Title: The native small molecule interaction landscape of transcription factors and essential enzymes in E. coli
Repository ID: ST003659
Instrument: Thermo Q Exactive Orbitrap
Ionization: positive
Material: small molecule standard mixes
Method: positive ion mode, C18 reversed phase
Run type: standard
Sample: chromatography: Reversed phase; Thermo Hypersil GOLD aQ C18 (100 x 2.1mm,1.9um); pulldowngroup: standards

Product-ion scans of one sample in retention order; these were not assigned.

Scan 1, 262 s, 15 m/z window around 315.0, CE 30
| m/z | rel. int. |
|---|---|
| 57.071 | 42 |
| 93.037 | 36 |
| 111.044 | 18 |
| 153.054 | 20 |
| 209.117 | 100 |
| 237.112 | 97 |
| 255.122 | 35 |
| 308.164 | 18 |
| 311.184 | 30 |
| 315.157 | 42 |

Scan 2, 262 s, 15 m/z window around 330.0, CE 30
| m/z | rel. int. |
|---|---|
| 57.071 | 15 |
| 75.027 | 22 |
| 84.960 | 25 |
| 93.037 | 100 |
| 209.117 | 53 |
| 237.112 | 54 |
| 241.056 | 31 |
| 269.138 | 19 |
| 325.201 | 15 |
| 325.292 | 28 |

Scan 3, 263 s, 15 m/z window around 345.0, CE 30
| m/z | rel. int. |
|---|---|
| 58.066 | 18 |
| 75.027 | 27 |
| 77.042 | 33 |
| 91.058 | 41 |
| 93.037 | 99 |
| 240.048 | 100 |
| 241.054 | 39 |
| 329.323 | 45 |
| 341.987 | 19 |
| 342.262 | 19 |

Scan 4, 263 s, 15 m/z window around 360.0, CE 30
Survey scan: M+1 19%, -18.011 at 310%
| m/z | rel. int. |
|---|---|
| 57.071 | 28 |
| 67.055 | 23 |
| 75.027 | 29 |
| 81.070 | 33 |
| 84.960 | 32 |
| 93.037 | 100 |
| 95.086 | 31 |
| 109.101 | 30 |
| 241.056 | 53 |
| 349.970 | 29 |

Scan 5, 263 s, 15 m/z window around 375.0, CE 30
| m/z | rel. int. |
|---|---|
| 57.071 | 16 |
| 93.037 | 14 |
| 95.086 | 18 |
| 240.047 | 37 |
| 241.055 | 18 |
| 341.988 | 21 |
| 343.173 | 19 |
| 358.195 | 18 |
| 359.999 | 32 |
| 375.199 | 100 |

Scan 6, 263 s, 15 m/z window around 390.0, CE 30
| m/z | rel. int. |
|---|---|
| 57.071 | 11 |
| 83.050 | 10 |
| 112.112 | 100 |
| 149.023 | 27 |
| 165.018 | 23 |
| 175.015 | 29 |
| 263.070 | 17 |
| 307.096 | 11 |
| 331.130 | 36 |
| 387.192 | 25 |

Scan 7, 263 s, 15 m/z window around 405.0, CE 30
| m/z | rel. int. |
|---|---|
| 57.071 | 49 |
| 95.086 | 66 |
| 107.086 | 55 |
| 109.101 | 61 |
| 123.080 | 48 |
| 191.118 | 100 |
| 252.070 | 53 |
| 319.242 | 45 |
| 337.252 | 66 |
| 404.156 | 44 |

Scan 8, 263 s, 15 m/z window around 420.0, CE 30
| m/z | rel. int. |
|---|---|
| 57.071 | 16 |
| 71.086 | 30 |
| 85.102 | 16 |
| 109.101 | 5 |
| 119.086 | 100 |
| 120.089 | 12 |
| 123.044 | 5 |
| 149.023 | 25 |
| 244.097 | 6 |
| 415.206 | 7 |

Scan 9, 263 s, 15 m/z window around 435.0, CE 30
| m/z | rel. int. |
|---|---|
| 81.070 | 44 |
| 89.060 | 33 |
| 98.985 | 61 |
| 107.086 | 50 |
| 109.101 | 35 |
| 119.086 | 65 |
| 337.253 | 44 |
| 412.284 | 78 |
| 430.293 | 100 |
| 431.299 | 37 |

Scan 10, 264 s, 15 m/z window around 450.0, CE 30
| m/z | rel. int. |
|---|---|
| 149.023 | 14 |
| 271.060 | 100 |
| 272.063 | 20 |
| 399.171 | 20 |
| 400.175 | 11 |
| 428.134 | 23 |
| 443.232 | 68 |
| 444.235 | 33 |
| 445.160 | 18 |
| 447.092 | 16 |

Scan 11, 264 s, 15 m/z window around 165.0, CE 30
| m/z | rel. int. |
|---|---|
| 72.938 | 36 |
| 84.960 | 44 |
| 90.948 | 51 |
| 95.050 | 100 |
| 104.964 | 51 |
| 109.065 | 36 |
| 122.974 | 50 |
| 123.080 | 34 |
| 132.959 | 57 |
| 163.039 | 40 |

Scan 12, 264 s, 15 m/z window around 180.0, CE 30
| m/z | rel. int. |
|---|---|
| 105.034 | 61 |
| 132.959 | 60 |
| 134.956 | 58 |
| 149.023 | 55 |
| 150.951 | 100 |
| 152.967 | 61 |
| 159.013 | 57 |
| 163.977 | 59 |
| 168.962 | 53 |
| 179.034 | 98 |

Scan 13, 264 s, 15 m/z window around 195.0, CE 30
| m/z | rel. int. |
|---|---|
| 57.071 | 16 |
| 74.097 | 18 |
| 95.050 | 40 |
| 95.086 | 19 |
| 109.101 | 13 |
| 135.044 | 14 |
| 135.117 | 14 |
| 167.072 | 100 |
| 168.075 | 13 |
| 194.118 | 17 |

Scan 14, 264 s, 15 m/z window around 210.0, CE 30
| m/z | rel. int. |
|---|---|
| 57.071 | 80 |
| 69.071 | 57 |
| 95.050 | 69 |
| 95.086 | 78 |
| 109.102 | 59 |
| 141.000 | 100 |
| 158.027 | 62 |
| 209.117 | 49 |
| 209.153 | 89 |
| 209.189 | 49 |

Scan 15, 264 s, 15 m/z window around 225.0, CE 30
| m/z | rel. int. |
|---|---|
| 57.071 | 32 |
| 81.070 | 30 |
| 90.977 | 97 |
| 93.070 | 58 |
| 95.050 | 45 |
| 95.086 | 33 |
| 141.000 | 28 |
| 165.055 | 40 |
| 224.128 | 100 |
| 225.043 | 57 |

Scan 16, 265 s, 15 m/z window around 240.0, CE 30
| m/z | rel. int. |
|---|---|
| 167.073 | 9 |
| 198.037 | 31 |
| 199.045 | 93 |
| 200.052 | 100 |
| 201.056 | 12 |
| 202.032 | 32 |
| 226.032 | 68 |
| 229.019 | 10 |
| 237.149 | 13 |
| 240.047 | 81 |

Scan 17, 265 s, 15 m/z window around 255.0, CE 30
| m/z | rel. int. |
|---|---|
| 51.941 | 7 |
| 57.071 | 13 |
| 81.070 | 10 |
| 95.086 | 9 |
| 209.117 | 11 |
| 218.868 | 10 |
| 241.055 | 100 |
| 242.059 | 17 |
| 254.063 | 8 |
| 255.065 | 55 |

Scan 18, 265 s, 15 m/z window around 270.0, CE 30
| m/z | rel. int. |
|---|---|
| 57.071 | 67 |
| 70.066 | 55 |
| 71.086 | 32 |
| 88.076 | 100 |
| 102.092 | 28 |
| 106.087 | 64 |
| 209.117 | 33 |
| 218.868 | 32 |
| 256.263 | 37 |
| 265.180 | 29 |

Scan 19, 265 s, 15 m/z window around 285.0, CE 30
| m/z | rel. int. |
|---|---|
| 51.941 | 47 |
| 57.071 | 68 |
| 69.071 | 64 |
| 81.071 | 75 |
| 95.086 | 90 |
| 109.101 | 72 |
| 181.072 | 50 |
| 218.868 | 79 |
| 220.884 | 46 |
| 283.263 | 100 |

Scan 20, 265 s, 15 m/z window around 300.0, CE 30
| m/z | rel. int. |
|---|---|
| 57.071 | 45 |
| 69.071 | 20 |
| 95.086 | 19 |
| 109.101 | 21 |
| 218.868 | 30 |
| 219.174 | 34 |
| 237.112 | 31 |
| 293.174 | 31 |
| 295.096 | 100 |
| 296.099 | 22 |

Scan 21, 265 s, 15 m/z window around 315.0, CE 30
| m/z | rel. int. |
|---|---|
| 57.071 | 45 |
| 69.070 | 20 |
| 93.037 | 36 |
| 95.086 | 22 |
| 153.054 | 17 |
| 209.117 | 100 |
| 237.112 | 91 |
| 255.123 | 31 |
| 311.186 | 25 |
| 315.156 | 18 |

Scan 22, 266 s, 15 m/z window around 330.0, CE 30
| m/z | rel. int. |
|---|---|
| 57.071 | 15 |
| 75.027 | 22 |
| 93.037 | 100 |
| 98.985 | 12 |
| 153.055 | 10 |
| 209.117 | 58 |
| 237.112 | 52 |
| 269.138 | 19 |
| 325.201 | 12 |
| 325.292 | 34 |

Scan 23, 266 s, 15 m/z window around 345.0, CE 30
| m/z | rel. int. |
|---|---|
| 58.066 | 13 |
| 75.027 | 27 |
| 77.042 | 33 |
| 79.022 | 12 |
| 81.070 | 14 |
| 91.058 | 33 |
| 93.037 | 100 |
| 95.086 | 12 |
| 240.048 | 17 |
| 329.323 | 45 |

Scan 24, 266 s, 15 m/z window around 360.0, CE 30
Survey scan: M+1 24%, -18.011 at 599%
| m/z | rel. int. |
|---|---|
| 57.071 | 38 |
| 69.070 | 26 |
| 81.070 | 46 |
| 90.977 | 45 |
| 93.037 | 100 |
| 93.070 | 28 |
| 95.086 | 51 |
| 109.102 | 36 |
| 135.117 | 29 |
| 357.279 | 69 |

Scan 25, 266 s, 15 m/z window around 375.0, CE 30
| m/z | rel. int. |
|---|---|
| 57.071 | 60 |
| 67.055 | 35 |
| 79.055 | 35 |
| 81.070 | 43 |
| 93.037 | 64 |
| 95.086 | 52 |
| 107.086 | 40 |
| 109.102 | 44 |
| 373.273 | 59 |
| 375.199 | 100 |

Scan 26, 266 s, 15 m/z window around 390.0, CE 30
| m/z | rel. int. |
|---|---|
| 57.071 | 14 |
| 83.050 | 8 |
| 112.112 | 100 |
| 149.023 | 31 |
| 165.018 | 24 |
| 175.015 | 23 |
| 263.070 | 17 |
| 307.097 | 12 |
| 331.130 | 22 |
| 387.191 | 19 |

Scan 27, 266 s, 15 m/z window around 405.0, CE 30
| m/z | rel. int. |
|---|---|
| 57.071 | 75 |
| 67.055 | 56 |
| 69.070 | 59 |
| 70.066 | 77 |
| 83.086 | 59 |
| 100.113 | 93 |
| 191.118 | 73 |
| 224.087 | 62 |
| 300.290 | 100 |
| 344.315 | 60 |

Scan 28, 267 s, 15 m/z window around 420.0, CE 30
| m/z | rel. int. |
|---|---|
| 57.071 | 19 |
| 71.086 | 36 |
| 83.050 | 6 |
| 85.102 | 23 |
| 119.086 | 100 |
| 120.089 | 11 |
| 122.060 | 6 |
| 127.148 | 8 |
| 149.023 | 40 |
| 359.127 | 8 |

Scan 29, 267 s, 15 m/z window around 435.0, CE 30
| m/z | rel. int. |
|---|---|
| 69.071 | 8 |
| 75.000 | 8 |
| 81.070 | 7 |
| 98.985 | 100 |
| 109.101 | 7 |
| 119.086 | 8 |
| 208.953 | 11 |
| 210.950 | 8 |
| 320.918 | 11 |
| 412.285 | 9 |

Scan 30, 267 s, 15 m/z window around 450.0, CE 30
| m/z | rel. int. |
|---|---|
| 149.023 | 15 |
| 271.060 | 100 |
| 272.064 | 13 |
| 399.169 | 15 |
| 428.134 | 23 |
| 443.233 | 60 |
| 444.235 | 24 |
| 445.161 | 17 |
| 447.092 | 17 |
| 450.378 | 26 |
